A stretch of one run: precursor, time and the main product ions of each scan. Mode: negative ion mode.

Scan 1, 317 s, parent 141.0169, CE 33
strong (>30%): 59.014
medium (5-30%): 141.017

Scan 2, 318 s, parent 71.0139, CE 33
strong (>30%): 71.014

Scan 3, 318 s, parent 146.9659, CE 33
strong (>30%): 61.988
medium (5-30%): 146.966

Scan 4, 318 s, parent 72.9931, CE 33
strong (>30%): 72.993 73.029

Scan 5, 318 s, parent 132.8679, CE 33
strong (>30%): 132.868
weak (<5%): 59.014 66.009 75.009 85.029

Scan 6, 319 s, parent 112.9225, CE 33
strong (>30%): 68.996
medium (5-30%): 112.922

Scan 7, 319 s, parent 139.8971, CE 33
strong (>30%): 59.014 139.897
medium (5-30%): 78.959
weak (<5%): 96.045

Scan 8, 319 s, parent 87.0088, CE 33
strong (>30%): 87.009
weak (<5%): 59.014

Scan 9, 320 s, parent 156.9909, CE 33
strong (>30%): 59.014
medium (5-30%): 112.923
weak (<5%): 156.991

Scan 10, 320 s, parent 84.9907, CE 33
strong (>30%): 84.991
medium (5-30%): 57.993

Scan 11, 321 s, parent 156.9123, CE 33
strong (>30%): 59.014
medium (5-30%): 112.923

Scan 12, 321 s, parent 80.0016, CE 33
strong (>30%): 80.002
weak (<5%): 74.317 75.970

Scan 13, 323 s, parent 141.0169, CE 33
strong (>30%): 59.014
medium (5-30%): 141.017

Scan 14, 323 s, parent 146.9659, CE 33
strong (>30%): 61.988
medium (5-30%): 146.966

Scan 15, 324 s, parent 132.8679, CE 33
strong (>30%): 132.868
weak (<5%): 59.014 68.896 88.944

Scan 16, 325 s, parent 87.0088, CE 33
strong (>30%): 87.009
medium (5-30%): 59.014
weak (<5%): 62.092

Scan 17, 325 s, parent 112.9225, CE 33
strong (>30%): 68.996
medium (5-30%): 69.035 112.923

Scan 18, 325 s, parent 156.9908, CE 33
strong (>30%): 59.014
medium (5-30%): 112.923
weak (<5%): 156.991

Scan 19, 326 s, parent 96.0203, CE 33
strong (>30%): 96.020
weak (<5%): 55.865

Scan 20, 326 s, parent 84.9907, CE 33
strong (>30%): 84.991
medium (5-30%): 57.993

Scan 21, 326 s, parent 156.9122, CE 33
strong (>30%): 59.014
medium (5-30%): 112.922

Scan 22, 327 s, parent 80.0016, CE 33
strong (>30%): 80.002
weak (<5%): 64.444 64.563

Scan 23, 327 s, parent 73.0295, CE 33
strong (>30%): 72.993 73.029

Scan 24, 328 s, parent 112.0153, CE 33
strong (>30%): 68.996 112.015
medium (5-30%): 65.891 85.004

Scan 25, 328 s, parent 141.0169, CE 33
strong (>30%): 59.014
medium (5-30%): 141.017

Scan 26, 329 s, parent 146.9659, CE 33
strong (>30%): 61.988
medium (5-30%): 146.966

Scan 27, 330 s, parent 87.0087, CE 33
strong (>30%): 87.009
weak (<5%): 59.014 64.356 83.278

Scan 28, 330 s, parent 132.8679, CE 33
strong (>30%): 132.868
weak (<5%): 66.010 97.021

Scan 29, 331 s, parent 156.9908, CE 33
strong (>30%): 59.014
medium (5-30%): 112.923
weak (<5%): 156.991

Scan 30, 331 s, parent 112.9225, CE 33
strong (>30%): 68.996
medium (5-30%): 112.922

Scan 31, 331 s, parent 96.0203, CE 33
strong (>30%): 96.020
medium (5-30%): 52.019

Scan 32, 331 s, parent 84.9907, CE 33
strong (>30%): 84.991
medium (5-30%): 57.993

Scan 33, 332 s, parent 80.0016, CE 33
strong (>30%): 80.002
weak (<5%): 60.485

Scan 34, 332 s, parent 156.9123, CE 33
strong (>30%): 59.014
medium (5-30%): 112.923

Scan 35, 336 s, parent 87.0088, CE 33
strong (>30%): 87.009

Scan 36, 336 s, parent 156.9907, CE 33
strong (>30%): 59.014
weak (<5%): 156.991

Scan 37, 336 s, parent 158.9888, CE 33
strong (>30%): 59.014
medium (5-30%): 61.018

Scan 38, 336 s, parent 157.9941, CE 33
strong (>30%): 59.014 60.017
medium (5-30%): 157.994

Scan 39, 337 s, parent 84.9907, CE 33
strong (>30%): 84.991
medium (5-30%): 57.993
weak (<5%): 82.332

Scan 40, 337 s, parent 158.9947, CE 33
strong (>30%): 59.014
medium (5-30%): 61.018

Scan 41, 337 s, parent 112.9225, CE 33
strong (>30%): 68.996
medium (5-30%): 112.922

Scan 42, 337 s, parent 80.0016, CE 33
strong (>30%): 80.002
weak (<5%): 55.130 68.076 72.598

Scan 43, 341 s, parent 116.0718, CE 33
strong (>30%): 116.072
weak (<5%): 71.014

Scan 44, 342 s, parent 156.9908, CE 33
strong (>30%): 59.014
weak (<5%): 156.991

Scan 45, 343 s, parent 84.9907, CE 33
strong (>30%): 84.991
medium (5-30%): 57.035 57.993
weak (<5%): 55.019 61.964

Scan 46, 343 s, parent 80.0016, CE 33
strong (>30%): 80.002
weak (<5%): 51.658 51.802 55.610

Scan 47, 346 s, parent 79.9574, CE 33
strong (>30%): 79.957
medium (5-30%): 80.002

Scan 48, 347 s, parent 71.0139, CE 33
strong (>30%): 71.014
medium (5-30%): 52.629

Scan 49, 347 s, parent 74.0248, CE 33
strong (>30%): 74.025
medium (5-30%): 51.594 52.082

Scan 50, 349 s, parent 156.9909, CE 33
strong (>30%): 59.014
medium (5-30%): 112.922

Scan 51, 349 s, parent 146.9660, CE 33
strong (>30%): 61.988
medium (5-30%): 146.966

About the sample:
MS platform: Thermo Orbitrap Exploris 120
Preparation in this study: 25 mg colon homogenized in cold 80% methanol, dried, reconstituted; HILIC (BEH Amide) LC on Orbitrap Exploris 120, negative ESI, m/z 70-1050; pooled QC injected every 10 runs.
This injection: run type: pooled QC; material: Colon; chromatography: HILIC; ACQUITY UPLC BEH Amide (150 x 2.1 mm, 1.7 μm)
Project: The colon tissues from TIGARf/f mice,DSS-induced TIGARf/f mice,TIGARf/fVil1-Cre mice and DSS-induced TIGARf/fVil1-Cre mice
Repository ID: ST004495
